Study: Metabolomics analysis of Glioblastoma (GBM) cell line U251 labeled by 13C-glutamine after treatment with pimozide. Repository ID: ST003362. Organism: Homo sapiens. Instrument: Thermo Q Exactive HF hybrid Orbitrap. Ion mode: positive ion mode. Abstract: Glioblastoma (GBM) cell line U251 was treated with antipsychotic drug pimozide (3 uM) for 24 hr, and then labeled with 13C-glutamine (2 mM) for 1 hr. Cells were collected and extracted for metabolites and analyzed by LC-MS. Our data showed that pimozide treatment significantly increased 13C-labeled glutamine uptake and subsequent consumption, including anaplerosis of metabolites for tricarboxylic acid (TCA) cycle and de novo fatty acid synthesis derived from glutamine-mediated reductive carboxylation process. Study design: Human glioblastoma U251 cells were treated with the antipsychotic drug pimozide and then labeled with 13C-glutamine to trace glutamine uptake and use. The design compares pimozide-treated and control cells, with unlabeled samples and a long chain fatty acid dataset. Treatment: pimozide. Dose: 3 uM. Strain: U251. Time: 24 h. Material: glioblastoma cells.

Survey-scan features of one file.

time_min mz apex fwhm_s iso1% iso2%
11.29 147.168 5.3e6 32 - -
11.44 118.086 1.7e6 558 - -
11.45 283.174 2.5e6 4 13 2
11.45 300.201 9.9e6 4 13 2
11.87 246.169 6.1e6 4 14 1
12.01 344.227 3.9e6 3 16 3
12.04 246.169 2.1e6 4 14 -
12.08 122.081 2.6e6 82 - -
12.18 828.086 1.6e6 3 6 -
12.33 203.223 3.4e6 11 - -
12.51 388.253 1.6e6 3 19 3
12.52 419.315 1.4e6 5 29 -
12.59 130.159 3.5e6 17 - -
12.62 193.143 2.7e6 11 - -
12.62 215.125 1.6e6 10 8 -
12.73 61.028 1.5e6 27 - -
12.85 296.170 2.6e6 4 14 -
13.26 210.110 2.5e6 3 10 1
13.26 170.117 1.9e6 3 10 -
14.16 165.091 1.9e6 11 - -
14.16 183.101 1.6e6 11 - -
14.34 204.105 3.8e6 3 9 4
14.61 217.107 4.1e6 4 11 1
14.61 234.133 1.5e6 4 12 2
14.63 251.185 7.8e6 6 14 2
14.91 575.285 3.2e6 3 29 9
15.19 163.133 5.8e6 5 9 1
15.19 274.164 2.2e6 4 15 -
15.31 159.065 5.0e6 4 8 1
15.31 236.112 1.6e7 4 10 -
15.39 540.303 1.8e6 2 61 -
15.91 214.122 8.8e6 6 16 1
15.92 218.121 1.7e6 3 - -
15.97 238.141 7.6e6 2 12 1
15.97 198.149 7.0e6 2 12 1
15.97 216.159 5.8e6 2 11 1
16.03 171.149 5.2e6 4 9 1
16.25 214.122 5.0e6 6 - -
16.30 776.415 3.2e6 2 90 -
16.62 252.157 8.8e6 2 13 1
16.62 212.164 6.3e6 2 12 1
16.62 230.175 7.4e6 2 13 1
16.70 158.190 3.5e6 11 11 -
16.72 232.136 1.6e6 6 12 -
16.73 231.133 2.6e6 3 - -
16.78 258.169 1.8e6 6 14 -
17.00 109.101 1.9e6 3 - -
17.14 244.190 9.1e7 2 14 1
17.14 226.180 5.8e7 2 14 1
17.14 266.172 4.1e7 2 14 1
17.14 509.355 2.8e6 2 29 6
17.14 282.146 2.3e6 2 18 8
17.14 198.185 2.2e6 2 12 -
17.15 60.044 1.6e6 105 - -
17.17 230.175 5.1e6 4 14 1
17.17 195.138 3.8e6 6 13 -
17.17 213.148 2.3e6 6 13 -
17.31 211.133 1.7e6 3 13 -
17.37 246.152 3.9e6 8 14 -
17.53 264.232 4.3e6 7 19 2
17.60 261.109 2.6e6 3 14 2
17.64 239.164 6.5e6 3 16 1
17.65 123.080 4.0e6 3 7 -
17.67 205.143 1.8e6 3 12 -
17.85 192.138 5.5e6 2 14 1
17.86 228.195 9.0e6 5 14 1
17.86 250.177 5.1e6 5 14 -
17.88 221.117 2.3e6 2 14 -
17.99 172.169 8.3e6 2 11 1
18.06 158.154 3.1e7 2 9 -
18.12 109.101 2.4e6 3 9 -
18.12 272.185 3.0e6 2 16 -
18.12 255.159 2.8e6 3 15 1
18.13 225.196 1.7e6 2 14 2
18.25 249.206 1.9e6 4 - -
18.27 255.156 2.7e6 2 13 2
18.31 294.227 1.4e6 2 17 -
18.41 172.169 1.6e6 3 11 -
18.67 255.195 2.6e6 3 15 -
18.71 393.285 1.1e7 2 24 3
18.71 376.258 1.7e6 2 24 3
18.84 318.190 5.1e6 3 17 2
18.87 172.169 1.8e6 3 11 -
19.04 186.185 4.7e6 3 12 1
19.06 310.201 1.4e6 2 18 -
19.15 227.200 5.8e6 2 15 1
19.15 244.227 1.8e6 3 15 1
19.21 214.253 8.0e6 17 15 -
19.33 209.153 1.6e6 2 15 1
19.43 306.263 2.9e6 3 18 -
19.70 496.339 2.5e6 2 28 -
19.76 267.172 1.7e6 3 14 2
19.97 294.205 2.4e6 2 17 -
20.08 365.135 1.4e6 5 23 4
20.13 313.143 5.6e6 2 20 3
20.13 335.124 2.6e6 2 21 3
20.28 269.247 2.8e6 3 18 2
20.29 149.023 3.7e6 3 9 1
20.29 301.140 2.9e6 3 17 2
20.29 226.951 1.7e6 72 - -
20.29 279.158 6.4e6 2 17 2
20.96 228.232 2.6e6 3 16 1
21.03 336.310 4.4e6 2 20 3
21.03 297.239 1.4e6 3 17 2
21.56 393.296 2.1e7 5 24 4
21.56 371.314 1.4e7 4 24 4
21.56 388.341 5.6e6 4 25 4
22.11 103.955 7.2e6 1 2 43
22.12 144.982 4.7e7 1 4 45
22.12 156.138 2.3e7 1 10 -
22.12 69.045 1.1e7 1 3 -
22.12 122.096 1.1e7 1 9 -
22.12 136.062 7.9e6 1 7 -
22.12 74.096 7.9e6 1 4 -
22.12 194.117 6.9e6 1 19 -
22.12 102.128 6.9e6 1 7 -
22.12 101.071 6.6e6 1 4 -
22.12 216.922 6.2e6 1 - -
22.12 124.087 6.2e6 1 6 -
22.12 173.078 5.2e6 1 7 -
22.12 362.926 4.7e6 1 - -
22.12 80.948 3.8e6 1 - -
22.12 247.166 3.5e6 1 15 -
22.12 430.913 3.4e6 1 - -
22.12 136.112 2.8e6 1 12 -
22.12 125.071 2.7e6 1 - -
22.12 130.159 2.7e6 1 9 -
22.12 352.897 2.0e6 1 - -
22.12 218.919 1.9e6 1 - -
22.12 420.884 1.7e6 1 - -
22.12 108.081 1.7e6 1 - -
22.12 171.149 1.6e6 1 10 -
22.12 178.122 1.6e6 1 - -
22.12 444.929 1.4e6 1 - -
22.12 60.056 1.4e6 1 - -
22.12 90.977 2.6e7 1 1 -
22.12 226.951 2.5e7 1 4 1
22.12 158.964 7.7e6 1 - -
22.12 118.086 5.7e6 1 5 -
22.12 240.967 3.8e6 1 - -
22.12 294.938 3.5e6 1 - -
22.12 64.016 3.4e6 1 - -
22.12 217.104 3.2e6 1 9 -
22.12 121.966 3.0e6 1 - -
22.12 320.188 2.1e6 1 16 31
22.12 376.941 1.9e6 1 - -
22.12 224.128 1.7e6 1 16 -
22.12 104.992 1.6e6 1 - -
22.12 498.901 1.6e6 0 - -
22.12 252.923 3.3e6 1 - -
22.12 320.909 2.6e6 1 24 41
22.12 306.894 2.6e6 1 - -
22.12 266.938 1.8e6 1 - -
22.12 238.907 1.8e6 1 - -
22.12 139.988 1.8e7 1 2 37
22.12 165.991 3.9e6 1 6 39
22.12 207.017 2.3e6 1 - -
22.12 223.988 1.6e6 3 15 -
22.13 99.512 5.0e7 1 - -
22.13 199.001 2.4e7 1 6 39
22.13 100.510 1.9e7 1 - -
22.13 108.517 1.6e7 1 2 6
22.13 109.515 6.5e6 1 - -
22.13 100.014 3.0e6 1 - -
22.13 101.509 2.8e6 1 - -
22.13 90.507 2.6e6 1 - -
22.13 140.996 2.3e6 1 - -
22.13 88.004 2.3e6 1 - -
22.13 138.980 2.1e6 1 - -
22.13 97.009 1.5e6 1 - -
22.13 202.994 1.4e6 1 - -
22.13 100.011 1.4e6 1 - -
22.13 184.001 1.4e6 1 - -
22.13 111.020 2.4e7 1 - -
22.13 157.974 1.5e7 1 4 39
22.13 115.964 1.4e7 1 3 40
22.13 184.985 1.4e7 1 6 39
22.13 112.018 9.0e6 1 - -
22.13 98.961 6.7e6 1 1 41
22.13 116.972 6.0e6 1 - -
22.13 175.985 5.2e6 1 2 40
22.13 143.959 2.9e6 1 - -
22.13 98.013 2.6e6 1 - -
22.13 118.967 2.2e6 1 - -
22.13 111.522 1.8e6 1 - -
22.13 161.968 1.5e6 1 - -
22.13 120.025 1.7e6 1 - -
22.43 144.982 2.7e6 39 - -
22.55 197.001 5.6e6 45 - -
22.57 113.963 3.2e6 45 - -
22.57 214.987 1.6e6 53 - -
22.60 182.985 3.9e6 52 6 -
22.62 173.985 4.2e6 54 - -
22.62 155.974 1.3e7 47 - -
22.71 98.512 5.1e6 34 - -
22.71 141.958 4.2e6 50 - -
